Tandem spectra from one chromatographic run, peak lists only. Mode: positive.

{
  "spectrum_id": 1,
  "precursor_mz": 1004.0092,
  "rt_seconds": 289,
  "mz": [110.0717, 132.1032, 226.1155, 226.1541, 278.1620, 283.1331, 326.1673, 396.2604, 454.2258, 504.1883, 529.2583, 612.3519, 613.8055, 673.8110, 716.3860, 722.8299, 725.8683, 743.3765, 752.0602, 753.3939, 835.4149, 850.3433, 855.4249, 887.4564, 887.9406, 960.3835, 995.5024, 1004.0070],
  "intensity": [2150, 1886, 1842, 2128, 2412, 2172, 3640, 1798, 1864, 2610, 2084, 2214, 1622, 1688, 1776, 1754, 1666, 1688, 1842, 1820, 1710, 1952, 1732, 1820, 1754, 1732, 2896, 10000]
}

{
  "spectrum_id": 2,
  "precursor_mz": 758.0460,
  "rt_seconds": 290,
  "mz": [110.0700, 120.0785, 129.1019, 136.0746, 157.0997, 186.0851, 187.1439, 208.1109, 229.1223, 233.1693, 239.1478, 240.1313, 242.1109, 244.1266, 251.0939, 257.1582, 261.1619, 280.1213, 329.1449, 370.2047, 411.2536, 412.2659, 423.1873, 441.1577, 523.2413, 556.2831, 622.3276, 758.0400],
  "intensity": [2000, 3274, 10000, 1873, 2473, 4363, 2018, 2345, 1964, 2764, 2073, 3291, 2455, 4146, 1891, 2018, 2018, 2146, 2091, 2363, 2236, 1909, 1946, 2109, 1982, 2418, 2054, 3564]
}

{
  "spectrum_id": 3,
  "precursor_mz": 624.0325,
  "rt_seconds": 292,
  "mz": [393.9683, 455.9836, 475.9936, 477.9884, 540.0043, 541.0054, 558.0143, 622.0284],
  "intensity": [257, 239, 272, 452, 1114, 216, 320, 10000]
}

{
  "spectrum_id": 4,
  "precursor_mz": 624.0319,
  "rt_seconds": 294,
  "mz": [415.9720, 455.9864, 475.9918, 477.9875, 540.0042, 558.0145, 622.0282],
  "intensity": [219, 212, 316, 377, 1127, 358, 10000]
}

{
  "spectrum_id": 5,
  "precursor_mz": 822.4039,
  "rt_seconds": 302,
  "mz": [104.0560, 110.0701, 120.0813, 129.1066, 136.0750, 201.0879, 212.0918, 214.1091, 223.1011, 245.0731, 251.1490, 303.1034, 311.1470, 352.1894, 358.2395, 409.1699, 418.1291, 419.1289, 445.1812, 562.8085, 663.3326, 671.3613, 714.4113, 746.3366, 749.4254, 776.4306, 808.4508, 822.4058],
  "intensity": [2549, 3794, 2825, 4709, 5483, 2632, 3296, 2715, 2825, 6704, 4045, 3933, 2908, 2825, 2549, 3074, 3823, 2991, 2522, 2549, 3269, 3130, 3103, 2937, 3157, 5459, 2522, 10000]
}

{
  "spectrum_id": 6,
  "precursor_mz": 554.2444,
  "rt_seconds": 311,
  "mz": [120.0785, 129.1009, 131.0804, 133.1185, 136.9342, 176.1159, 185.0966, 193.1009, 205.0909, 211.1467, 222.0380, 226.1513, 231.0844, 232.1385, 244.0621, 280.1938, 284.1621, 340.6803, 382.1779, 391.2021, 417.9547, 441.9242, 442.2988, 473.0757, 507.2669, 536.2368, 537.2126, 554.2421],
  "intensity": [1710, 1990, 1102, 1201, 1069, 1086, 1102, 1184, 1069, 1217, 1184, 1677, 1234, 1168, 1151, 1266, 1118, 1250, 1086, 1234, 1250, 1250, 1102, 1250, 1842, 3569, 1562, 10000]
}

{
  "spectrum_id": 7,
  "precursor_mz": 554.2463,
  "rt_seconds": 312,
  "mz": [115.0896, 126.0886, 136.0762, 200.1109, 211.1511, 229.1154, 266.9973, 274.1601, 296.1864, 302.0586, 307.2555, 344.1716, 347.1612, 364.1647, 367.6993, 376.1933, 424.4203, 425.6717, 458.0123, 470.2505, 511.2420, 511.2915, 514.3292, 518.2181, 534.2010, 536.2264, 537.2263, 554.2452],
  "intensity": [1296, 1226, 3030, 1278, 1488, 1857, 1156, 1173, 1243, 1261, 1243, 1838, 1243, 1349, 1243, 1208, 1173, 1226, 1191, 1261, 1804, 1962, 1313, 1261, 1226, 3030, 1979, 10000]
}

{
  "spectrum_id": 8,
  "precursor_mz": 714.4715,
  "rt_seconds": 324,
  "mz": [101.0722, 104.0547, 110.0700, 120.0792, 129.1029, 130.1079, 136.0753, 149.0752, 157.0967, 175.0731, 183.1153, 185.0904, 186.1187, 187.1429, 197.1332, 201.1180, 214.1513, 215.1350, 229.1165, 240.1348, 242.1452, 260.1019, 261.1560, 300.1216, 373.1943, 374.1770, 400.2535, 619.3303],
  "intensity": [1245, 1896, 1283, 1376, 10000, 1515, 2778, 1561, 1404, 1394, 1580, 1366, 1599, 3420, 2815, 2156, 1469, 1719, 1338, 1543, 1533, 3215, 1357, 1646, 1692, 1868, 1533, 1525]
}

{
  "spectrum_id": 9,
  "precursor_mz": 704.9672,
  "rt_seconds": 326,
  "mz": [102.0542, 104.0531, 110.0718, 120.0797, 129.1019, 136.0750, 149.0745, 157.0989, 175.1169, 186.1252, 187.1436, 197.1263, 201.1226, 203.0672, 205.0977, 215.1359, 240.1362, 243.1339, 251.1496, 260.1038, 261.1590, 282.1109, 286.1054, 373.1859, 385.2704, 401.1638, 604.3810, 668.8992],
  "intensity": [2380, 2854, 3186, 3362, 10000, 4744, 4292, 1672, 2106, 2742, 4263, 1584, 1626, 1790, 1626, 2732, 2305, 1614, 1503, 7930, 1479, 1848, 1479, 1871, 1643, 2386, 1584, 2666]
}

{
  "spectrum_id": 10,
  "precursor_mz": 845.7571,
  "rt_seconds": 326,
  "mz": [104.0520, 129.1014, 136.0747, 149.0743, 187.1427, 201.1219, 215.1372, 240.1308, 242.1492, 243.0767, 243.1306, 244.0863, 260.1044, 261.1577, 297.1450, 300.1208, 373.1847, 383.1494, 401.1690, 602.3475, 604.3744, 614.3220, 652.8993, 668.9092, 669.4012, 732.9542, 733.4531, 797.4905],
  "intensity": [2639, 10000, 2549, 2861, 6699, 4292, 5605, 3901, 2146, 2639, 3706, 2537, 9727, 2289, 2068, 3796, 5005, 3198, 2522, 2537, 2771, 2068, 2185, 4277, 3394, 3342, 4683, 4644]
}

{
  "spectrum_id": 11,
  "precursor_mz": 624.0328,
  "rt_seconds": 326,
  "mz": [393.9692, 413.9750, 455.9843, 477.9863, 540.0043, 558.0138, 622.0286, 624.0307],
  "intensity": [290, 231, 225, 477, 1128, 317, 10000, 226]
}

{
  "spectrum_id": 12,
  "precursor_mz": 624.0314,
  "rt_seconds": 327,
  "mz": [393.9692, 455.9857, 475.9915, 477.9877, 540.0059, 558.0142, 622.0287, 624.0312],
  "intensity": [323, 270, 309, 520, 1130, 407, 10000, 240]
}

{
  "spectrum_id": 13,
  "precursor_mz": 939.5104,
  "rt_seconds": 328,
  "mz": [104.0521, 110.0702, 120.0779, 129.1011, 149.0748, 183.1469, 186.1207, 187.1409, 198.1243, 200.1370, 201.1234, 215.1373, 239.1503, 243.1295, 260.1051, 262.1007, 300.1179, 344.1782, 373.1864, 400.2601, 401.1655, 604.3888, 665.8626, 697.4222, 727.4118, 732.9495, 733.4633, 890.6729],
  "intensity": [1818, 1443, 1552, 3479, 1842, 1443, 1625, 2571, 1490, 1794, 1746, 3455, 2000, 2036, 10000, 1466, 1794, 3030, 1940, 1842, 1854, 1854, 1625, 1685, 1455, 2629, 2510, 1478]
}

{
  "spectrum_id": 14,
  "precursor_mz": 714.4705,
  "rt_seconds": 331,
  "mz": [102.0561, 104.0527, 110.0709, 120.0791, 129.1030, 136.0749, 149.0730, 185.0925, 187.1425, 189.0868, 197.1268, 201.1217, 209.0894, 215.1380, 217.0803, 224.1430, 228.1382, 229.1493, 243.0770, 244.0876, 253.1614, 260.1060, 298.1787, 373.1917, 390.2418, 527.3207, 661.3873, 661.9078],
  "intensity": [3662, 2830, 3005, 3298, 10000, 4109, 3721, 1749, 6069, 2148, 2183, 4097, 2617, 2969, 1631, 2266, 1796, 1597, 1783, 1643, 1691, 6924, 2019, 2888, 1702, 2817, 1655, 2864]
}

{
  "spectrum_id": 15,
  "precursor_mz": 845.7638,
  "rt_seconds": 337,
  "mz": [102.0547, 104.0525, 110.0709, 129.1022, 136.0744, 149.0748, 157.1037, 183.1111, 186.1253, 187.1426, 197.1617, 199.0707, 199.1050, 201.1237, 215.1352, 229.1178, 239.1475, 243.0773, 260.1051, 300.1218, 304.1126, 401.1653, 604.8901, 668.9133, 669.3995, 732.9447, 733.9719, 796.9886],
  "intensity": [4370, 5210, 3157, 10000, 4724, 4966, 3997, 4194, 4944, 9956, 3267, 2825, 3245, 7349, 5298, 3003, 3599, 3687, 8145, 4658, 3665, 3025, 3333, 3245, 3953, 6533, 3467, 5386]
}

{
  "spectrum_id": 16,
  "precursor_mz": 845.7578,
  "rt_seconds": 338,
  "mz": [120.0829, 129.1022, 149.0732, 175.1167, 187.1414, 200.1378, 201.1197, 202.1290, 209.0891, 215.1349, 260.1064, 261.1614, 298.1697, 373.1867, 401.1663, 514.2498, 526.3202, 604.4000, 654.6129, 669.4069, 707.4119, 722.3868, 732.9521, 733.4536, 733.9714, 759.3898, 773.1582, 796.9583],
  "intensity": [2426, 7090, 3804, 2050, 10000, 3271, 2473, 2144, 2129, 3254, 8965, 2019, 2566, 4365, 2426, 2441, 1987, 2629, 2832, 2551, 2065, 2144, 3145, 2222, 2316, 2035, 2159, 3350]
}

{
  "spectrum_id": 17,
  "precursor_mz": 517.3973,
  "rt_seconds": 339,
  "mz": [126.0228, 130.0933, 131.0833, 133.0970, 161.1297, 173.1293, 176.1476, 185.1280, 215.1440, 247.1217, 319.2371, 331.1484, 337.2514, 359.2080, 382.9827, 394.3119, 412.3227, 413.3241, 430.3303, 431.3336, 448.3381, 449.3401, 450.3400, 499.3758, 515.2697, 515.3290, 515.3718, 517.3966],
  "intensity": [394, 495, 417, 360, 563, 315, 383, 345, 311, 356, 364, 368, 510, 304, 319, 402, 615, 544, 2142, 638, 4849, 1606, 383, 353, 522, 657, 615, 10000]
}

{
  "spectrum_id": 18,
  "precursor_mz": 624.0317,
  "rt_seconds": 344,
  "mz": [393.9688, 413.9763, 415.9704, 455.9861, 475.9916, 477.9875, 540.0056, 558.0156, 622.0287, 624.0321],
  "intensity": [291, 232, 244, 283, 295, 533, 1285, 415, 10000, 273]
}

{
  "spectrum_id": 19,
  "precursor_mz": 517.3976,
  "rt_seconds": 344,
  "mz": [126.0226, 145.0998, 185.1292, 201.1626, 208.0615, 209.1301, 211.1470, 213.1622, 225.1623, 227.1449, 227.1727, 237.1622, 242.1648, 319.2402, 337.2523, 338.2535, 412.3182, 414.3375, 430.3292, 431.3301, 448.3389, 449.3411, 462.2674, 463.2689, 464.2618, 501.4104, 502.4144, 517.3992],
  "intensity": [1626, 1353, 826, 901, 1305, 1257, 840, 1147, 867, 1318, 991, 861, 840, 1810, 3811, 1674, 1243, 826, 2118, 847, 5513, 2227, 5005, 1647, 942, 1448, 888, 10000]
}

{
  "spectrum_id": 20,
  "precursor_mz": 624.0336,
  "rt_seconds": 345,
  "mz": [393.9693, 413.9753, 455.9871, 475.9922, 477.9875, 540.0064, 558.0156, 622.0293, 624.0338],
  "intensity": [323, 210, 266, 380, 538, 1423, 423, 10000, 244]
}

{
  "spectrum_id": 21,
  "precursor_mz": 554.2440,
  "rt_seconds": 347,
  "mz": [110.0705, 132.0781, 145.1037, 149.0231, 153.0982, 156.0725, 203.0156, 217.1395, 232.1355, 251.9760, 275.0936, 277.1539, 287.2132, 291.6860, 334.9557, 356.9937, 411.1883, 413.2726, 425.2285, 484.7917, 500.1343, 513.3192, 514.3187, 517.7427, 518.2332, 536.2230, 537.2307, 554.2455],
  "intensity": [892, 1010, 921, 966, 892, 921, 1070, 936, 876, 1010, 936, 876, 1322, 981, 892, 1085, 966, 951, 966, 1204, 1100, 2378, 1353, 1174, 1442, 2303, 2169, 10000]
}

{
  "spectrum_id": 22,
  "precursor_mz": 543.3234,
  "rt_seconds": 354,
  "mz": [112.0863, 113.1211, 147.1124, 151.0759, 174.0814, 213.1422, 244.0560, 244.1648, 274.1141, 287.1384, 325.1082, 340.1406, 380.6535, 392.7503, 397.1881, 445.2260, 454.9383, 457.2037, 463.1874, 478.1628, 482.2318, 482.8045, 488.1587, 500.3487, 525.1867, 525.3346, 541.3076, 543.3233],
  "intensity": [1329, 1595, 2352, 1309, 1329, 1309, 1350, 1309, 1288, 1350, 1451, 1820, 1390, 1881, 1472, 1533, 1390, 2208, 1432, 1411, 1472, 1697, 1411, 1533, 1309, 1390, 2761, 10000]
}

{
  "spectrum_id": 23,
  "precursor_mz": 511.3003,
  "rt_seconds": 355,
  "mz": [102.0538, 110.0721, 128.0607, 143.0802, 145.0629, 152.0670, 176.1529, 193.1067, 199.9393, 257.1040, 313.2076, 322.1178, 337.2617, 338.6740, 346.3979, 380.3021, 397.3071, 411.2482, 412.2485, 413.2598, 421.4695, 422.7206, 429.2487, 430.2641, 445.2315, 446.2315, 459.1590, 511.2994],
  "intensity": [990, 1088, 1055, 1039, 1136, 1884, 1071, 1055, 1055, 1055, 1396, 1152, 1185, 1088, 1120, 1136, 1055, 5132, 1753, 1039, 1055, 1120, 1461, 1428, 1120, 1396, 1071, 10000]
}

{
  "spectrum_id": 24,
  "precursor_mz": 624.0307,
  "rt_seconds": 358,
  "mz": [393.9711, 455.9865, 475.9918, 477.9888, 540.0052, 558.0145, 622.0288, 624.0339],
  "intensity": [243, 201, 292, 568, 1228, 353, 10000, 265]
}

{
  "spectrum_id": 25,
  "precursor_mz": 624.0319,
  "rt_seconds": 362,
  "mz": [393.9688, 475.9917, 477.9882, 540.0057, 558.0156, 622.0285, 624.0330],
  "intensity": [331, 243, 432, 1178, 313, 10000, 254]
}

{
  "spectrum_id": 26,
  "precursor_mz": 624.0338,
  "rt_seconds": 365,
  "mz": [393.9708, 413.9744, 455.9867, 475.9906, 477.9879, 540.0049, 558.0153, 622.0288, 624.0316],
  "intensity": [253, 217, 256, 294, 418, 1160, 404, 10000, 240]
}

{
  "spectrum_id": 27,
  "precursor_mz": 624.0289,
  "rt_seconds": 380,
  "mz": [331.9522, 393.9692, 455.9870, 475.9929, 477.9881, 540.0063, 558.0151, 622.0286, 624.0306],
  "intensity": [226, 282, 226, 236, 497, 1393, 418, 10000, 240]
}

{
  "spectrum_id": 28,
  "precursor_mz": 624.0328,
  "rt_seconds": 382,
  "mz": [393.9699, 455.9865, 475.9931, 477.9880, 540.0048, 541.0075, 558.0155, 622.0283, 624.0308],
  "intensity": [210, 217, 261, 534, 1171, 200, 349, 10000, 234]
}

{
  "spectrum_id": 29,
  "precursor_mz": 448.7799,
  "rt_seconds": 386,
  "mz": [143.1159, 147.1137, 159.1185, 165.1165, 185.1315, 193.1317, 195.1144, 197.1043, 213.1689, 217.1513, 252.1372, 253.1937, 271.2015, 272.2293, 313.2181, 337.2511, 355.2613, 356.2629, 393.9462, 396.3147, 401.2415, 411.1937, 411.2190, 412.2227, 413.8271, 429.2307, 446.4081, 447.2395],
  "intensity": [1755, 4441, 2500, 1729, 2340, 1755, 2659, 1968, 2581, 1995, 1755, 3403, 2607, 1862, 1941, 2581, 4521, 3750, 1835, 1941, 1782, 2686, 3430, 2979, 1809, 7339, 1835, 10000]
}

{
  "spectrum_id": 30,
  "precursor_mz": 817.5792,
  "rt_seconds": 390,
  "mz": [110.0717, 120.0782, 129.1018, 136.0753, 147.1175, 159.0900, 159.1149, 169.0941, 173.1274, 183.1500, 185.0923, 187.0693, 217.0765, 223.1078, 226.1160, 251.1480, 258.1058, 283.1440, 319.2378, 337.2528, 345.2653, 355.2612, 356.2628, 373.2713, 374.2760, 391.2786, 786.4553, 786.7759],
  "intensity": [1169, 1229, 2632, 2725, 841, 1917, 1043, 874, 1578, 858, 825, 961, 852, 874, 1038, 1027, 841, 891, 819, 1470, 836, 10000, 2305, 6133, 2720, 1523, 1229, 830]
}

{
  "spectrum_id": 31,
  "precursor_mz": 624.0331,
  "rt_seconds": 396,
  "mz": [393.9702, 455.9854, 475.9932, 477.9875, 540.0046, 541.0055, 558.0167, 622.0284, 624.0308],
  "intensity": [270, 227, 257, 522, 1135, 249, 390, 10000, 250]
}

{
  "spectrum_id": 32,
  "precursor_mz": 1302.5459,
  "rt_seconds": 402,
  "mz": [101.0742, 102.0557, 103.0571, 110.0686, 120.0790, 129.1010, 136.0766, 183.1495, 184.1473, 185.1683, 201.0892, 226.1211, 226.1521, 231.1132, 235.1071, 266.1605, 314.1653, 380.2239, 665.6470, 703.3544, 759.3782, 1152.1388, 1254.4130, 1278.6000, 1280.6075, 1291.8174, 1297.2698, 1300.5046],
  "intensity": [1887, 1835, 1958, 1799, 10000, 3315, 2346, 2715, 1869, 2152, 2188, 2876, 2380, 2751, 2152, 1923, 2169, 2010, 2010, 2081, 2098, 2734, 1781, 1993, 1975, 1781, 1852, 1781]
}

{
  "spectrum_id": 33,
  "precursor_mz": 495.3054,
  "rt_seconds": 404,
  "mz": [95.0915, 119.0854, 129.1384, 133.1034, 147.1150, 159.1152, 161.0997, 174.0538, 201.1581, 233.1908, 346.1827, 352.7829, 395.3038, 404.8195, 409.7315, 429.2347, 438.8645, 439.3542, 439.8510, 441.1668, 447.2442, 455.3049, 456.3881, 457.3616, 465.2494, 465.3781, 483.4556, 495.3061],
  "intensity": [525, 498, 464, 736, 477, 668, 804, 620, 593, 906, 457, 504, 491, 464, 518, 607, 1350, 1377, 600, 470, 729, 552, 498, 491, 641, 668, 470, 10000]
}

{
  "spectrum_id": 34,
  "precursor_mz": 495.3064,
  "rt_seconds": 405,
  "mz": [97.1147, 109.1016, 137.0599, 161.1362, 171.1135, 206.1724, 223.1246, 230.1322, 233.1942, 271.1684, 306.2111, 347.0869, 351.0133, 355.2633, 404.7675, 406.2905, 431.3301, 438.3603, 438.8619, 439.3679, 447.3391, 447.8690, 448.3693, 465.3851, 465.8826, 466.3928, 482.4192, 495.3034],
  "intensity": [721, 928, 928, 760, 731, 711, 760, 721, 1036, 790, 711, 711, 691, 760, 701, 740, 908, 1234, 1175, 958, 918, 1382, 740, 1698, 1017, 1165, 750, 10000]
}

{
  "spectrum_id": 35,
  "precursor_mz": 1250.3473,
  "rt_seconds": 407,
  "mz": [120.0813, 129.1021, 136.0768, 169.0976, 173.0947, 173.1274, 183.1465, 231.1212, 335.1485, 353.2692, 432.2654, 546.4833, 550.2770, 666.0796, 677.3591, 691.5368, 787.4540, 839.5566, 931.3569, 958.9897, 1015.2404, 1079.0942, 1139.4606, 1213.3477, 1227.3107, 1227.6942, 1237.5952, 1242.5150],
  "intensity": [10000, 3228, 3062, 2390, 1992, 2139, 2976, 2075, 1908, 2118, 2013, 2411, 2810, 3835, 2432, 2201, 2222, 2075, 2139, 2201, 1992, 2515, 1949, 2118, 2139, 2264, 2054, 2390]
}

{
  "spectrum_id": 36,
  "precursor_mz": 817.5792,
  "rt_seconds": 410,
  "mz": [110.0709, 120.0802, 129.1013, 136.0755, 159.0898, 169.1349, 183.1102, 185.1627, 186.1191, 187.1092, 187.1466, 198.0873, 199.0696, 201.1217, 213.0889, 213.1614, 245.0825, 245.1507, 301.1126, 313.2141, 337.2508, 341.1460, 355.2624, 356.2635, 373.2712, 374.2748, 625.3248, 637.0132],
  "intensity": [1021, 1716, 2407, 1392, 1517, 738, 982, 654, 637, 801, 780, 611, 771, 578, 1063, 717, 679, 692, 662, 565, 746, 590, 10000, 3357, 6157, 1198, 599, 641]
}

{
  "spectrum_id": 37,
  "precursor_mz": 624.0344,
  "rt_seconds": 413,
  "mz": [393.9688, 413.9745, 415.9699, 455.9861, 475.9917, 477.9887, 540.0054, 541.0048, 558.0161, 622.0284, 624.0325],
  "intensity": [330, 237, 226, 276, 287, 625, 1273, 221, 455, 10000, 256]
}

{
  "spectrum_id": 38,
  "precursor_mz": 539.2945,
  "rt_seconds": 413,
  "mz": [104.1054, 129.0726, 153.0760, 162.1062, 209.0717, 239.1404, 258.1054, 273.1329, 281.0272, 337.2505, 396.3316, 400.2439, 420.7749, 444.5386, 444.7652, 448.2620, 452.3777, 455.6599, 456.2549, 478.2887, 483.2591, 495.3154, 496.3125, 498.3143, 499.2399, 502.2416, 521.2893, 539.2949],
  "intensity": [1335, 1021, 851, 1754, 825, 837, 1086, 864, 837, 837, 825, 877, 812, 825, 903, 995, 812, 825, 916, 1047, 1453, 1217, 1283, 1165, 851, 1008, 903, 10000]
}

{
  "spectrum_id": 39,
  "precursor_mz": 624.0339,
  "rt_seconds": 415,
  "mz": [393.9695, 415.9703, 455.9847, 475.9922, 477.9899, 540.0056, 558.0154, 622.0285],
  "intensity": [333, 244, 228, 207, 448, 1096, 381, 10000]
}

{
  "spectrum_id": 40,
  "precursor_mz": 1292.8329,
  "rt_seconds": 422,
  "mz": [120.0809, 129.1012, 159.0764, 169.1002, 180.1008, 201.0827, 216.0973, 219.1523, 229.0807, 240.1408, 241.0780, 244.0916, 246.1087, 343.1553, 357.1398, 357.1788, 358.1402, 360.1605, 374.1683, 399.1817, 458.1891, 470.2277, 471.2202, 528.2201, 553.2525, 578.3055, 884.4189, 1232.1062],
  "intensity": [4050, 2114, 1984, 1968, 2507, 1935, 2903, 3296, 3230, 2328, 2180, 7690, 2837, 2114, 10000, 5654, 2983, 2065, 2246, 1951, 1984, 6919, 2295, 1984, 2427, 2295, 1951, 2246]
}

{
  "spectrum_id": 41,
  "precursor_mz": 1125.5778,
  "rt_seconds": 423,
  "mz": [120.0799, 129.1001, 136.0729, 138.0521, 199.1048, 201.1175, 221.1268, 227.0967, 229.0803, 230.0872, 235.1031, 244.0929, 246.1053, 259.0967, 325.1156, 344.1433, 346.1425, 357.1469, 358.2119, 399.1840, 471.2441, 511.2722, 528.2269, 553.2575, 682.2922, 709.3472, 745.7657, 919.7889],
  "intensity": [10000, 4819, 3560, 2761, 4697, 2566, 3679, 4988, 4915, 2786, 3875, 8545, 4067, 3704, 2639, 2615, 2664, 7773, 2615, 2664, 2566, 2566, 2954, 3462, 3196, 3098, 2786, 2737]
}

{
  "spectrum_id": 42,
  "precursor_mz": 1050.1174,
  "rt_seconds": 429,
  "mz": [120.0799, 129.0996, 136.0739, 219.1530, 227.0999, 228.1278, 229.0806, 231.0961, 235.1054, 244.0928, 246.1067, 259.0925, 319.1959, 326.1241, 340.1337, 343.1646, 357.1376, 357.1716, 374.1666, 397.1571, 450.2351, 470.2255, 474.2421, 506.2180, 528.2368, 603.2470, 709.3370, 955.4697],
  "intensity": [8115, 4849, 6680, 2505, 5186, 3108, 5757, 3037, 3074, 10000, 6890, 4956, 2825, 2805, 3320, 4014, 7354, 6748, 3054, 2593, 3784, 3125, 2380, 2522, 2646, 2576, 3357, 2505]
}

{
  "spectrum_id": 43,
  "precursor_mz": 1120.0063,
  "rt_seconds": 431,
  "mz": [120.0787, 121.0855, 129.1010, 133.0590, 136.0769, 155.0819, 201.1179, 215.1393, 217.1324, 227.0990, 229.0844, 231.0959, 244.0911, 246.1087, 276.1687, 312.1523, 330.1347, 340.1437, 357.1408, 374.1620, 452.2008, 470.2242, 488.2159, 489.2011, 558.2460, 571.2668, 644.0048, 709.3329],
  "intensity": [4883, 1553, 1346, 2010, 1400, 1311, 1965, 1311, 1266, 2468, 2396, 1831, 10000, 2406, 1490, 1418, 1328, 1400, 3035, 1239, 1598, 2874, 1841, 1320, 1328, 1454, 2656, 1687]
}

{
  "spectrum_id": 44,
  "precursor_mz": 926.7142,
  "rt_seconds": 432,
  "mz": [110.0701, 120.0807, 125.1094, 129.1027, 136.0743, 159.0917, 195.0725, 199.1788, 217.0858, 217.1482, 240.1386, 244.1237, 245.1231, 254.1453, 272.1256, 363.1984, 388.1959, 412.2251, 424.2192, 443.2428, 497.2972, 532.2889, 607.7897, 683.3600, 784.4119, 787.7152, 924.6992, 926.7128],
  "intensity": [640, 1315, 587, 837, 809, 564, 739, 844, 582, 599, 558, 576, 599, 576, 611, 617, 617, 582, 570, 593, 558, 564, 640, 850, 687, 651, 663, 10000]
}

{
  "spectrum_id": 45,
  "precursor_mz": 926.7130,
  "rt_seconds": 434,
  "mz": [120.0793, 121.0807, 129.1034, 136.0752, 145.0988, 157.0973, 159.0925, 180.0970, 183.1487, 185.1654, 187.0733, 187.1083, 197.1243, 215.1022, 222.1566, 245.0953, 247.1075, 272.1273, 282.1024, 318.1332, 370.1669, 474.2224, 534.3066, 605.3585, 624.2713, 643.3651, 787.4615, 926.7144],
  "intensity": [861, 763, 1440, 1562, 580, 696, 879, 580, 684, 684, 720, 592, 769, 696, 592, 641, 690, 696, 629, 592, 793, 916, 653, 604, 616, 677, 653, 10000]
}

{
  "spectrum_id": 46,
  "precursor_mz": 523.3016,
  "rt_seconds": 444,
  "mz": [119.0909, 135.1214, 136.0786, 162.1373, 175.1084, 175.1477, 176.1529, 187.1057, 187.1446, 201.1710, 203.1773, 205.1936, 259.2016, 274.1392, 288.2462, 308.1806, 337.2105, 386.0972, 417.2324, 427.2419, 439.1089, 440.4361, 447.2458, 454.0811, 470.3138, 481.3667, 483.3440, 523.3027],
  "intensity": [1501, 1517, 1006, 991, 1071, 1342, 1022, 1071, 2092, 1071, 1501, 1741, 1006, 1086, 991, 975, 975, 1086, 1790, 1166, 1071, 1198, 1198, 1038, 1054, 1022, 3306, 10000]
}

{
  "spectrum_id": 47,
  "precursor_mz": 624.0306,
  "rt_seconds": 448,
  "mz": [331.9527, 393.9694, 455.9869, 475.9931, 477.9891, 540.0051, 558.0149, 622.0289, 624.0301],
  "intensity": [215, 371, 218, 301, 513, 1260, 373, 10000, 323]
}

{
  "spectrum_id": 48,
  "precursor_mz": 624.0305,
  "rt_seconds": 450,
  "mz": [331.9524, 393.9706, 413.9755, 455.9869, 475.9943, 477.9893, 540.0047, 558.0151, 622.0287, 624.0335],
  "intensity": [201, 316, 214, 280, 260, 451, 1270, 472, 10000, 246]
}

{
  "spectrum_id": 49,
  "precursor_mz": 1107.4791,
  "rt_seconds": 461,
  "mz": [101.0733, 120.0808, 129.1017, 136.0740, 138.0512, 168.0643, 183.1491, 204.0845, 244.0923, 249.1581, 276.1362, 286.1220, 290.0896, 315.1289, 326.1667, 454.2328, 483.3438, 525.2657, 574.3171, 737.3745, 738.3867, 741.3188, 850.4615, 851.4559, 963.5458, 964.5489, 1034.5836, 1035.5941],
  "intensity": [3997, 9546, 6162, 7305, 3484, 5728, 3604, 4192, 5923, 3604, 3328, 3169, 3523, 7324, 6455, 4980, 5591, 3308, 10000, 8169, 5493, 3503, 4487, 3425, 5059, 3367, 4763, 3682]
}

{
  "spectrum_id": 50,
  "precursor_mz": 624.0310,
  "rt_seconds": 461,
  "mz": [393.9691, 455.9861, 475.9917, 477.9887, 540.0052, 558.0150, 622.0283, 624.0310],
  "intensity": [268, 265, 356, 378, 1241, 443, 10000, 290]
}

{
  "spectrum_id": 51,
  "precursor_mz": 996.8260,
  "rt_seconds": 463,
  "mz": [101.0684, 120.0799, 129.1014, 136.0753, 138.0538, 157.1334, 159.0898, 183.1483, 185.1289, 204.0883, 217.0653, 229.1165, 244.0891, 284.2002, 315.1283, 326.1692, 392.1837, 427.1980, 454.2261, 455.2297, 520.2462, 574.3192, 737.3783, 738.3662, 850.4675, 851.4635, 963.5583, 964.5433],
  "intensity": [3013, 10000, 8306, 8726, 3462, 2966, 4502, 4192, 4736, 2593, 3572, 3618, 4302, 3230, 5747, 8398, 2732, 2874, 3433, 3230, 2717, 5122, 8091, 3044, 8105, 3215, 3245, 2561]
}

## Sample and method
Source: Mus musculus
Mass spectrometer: maXis
Preparation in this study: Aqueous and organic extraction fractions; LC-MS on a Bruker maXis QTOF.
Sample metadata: extract: aqueous
Title: Mouse dataset
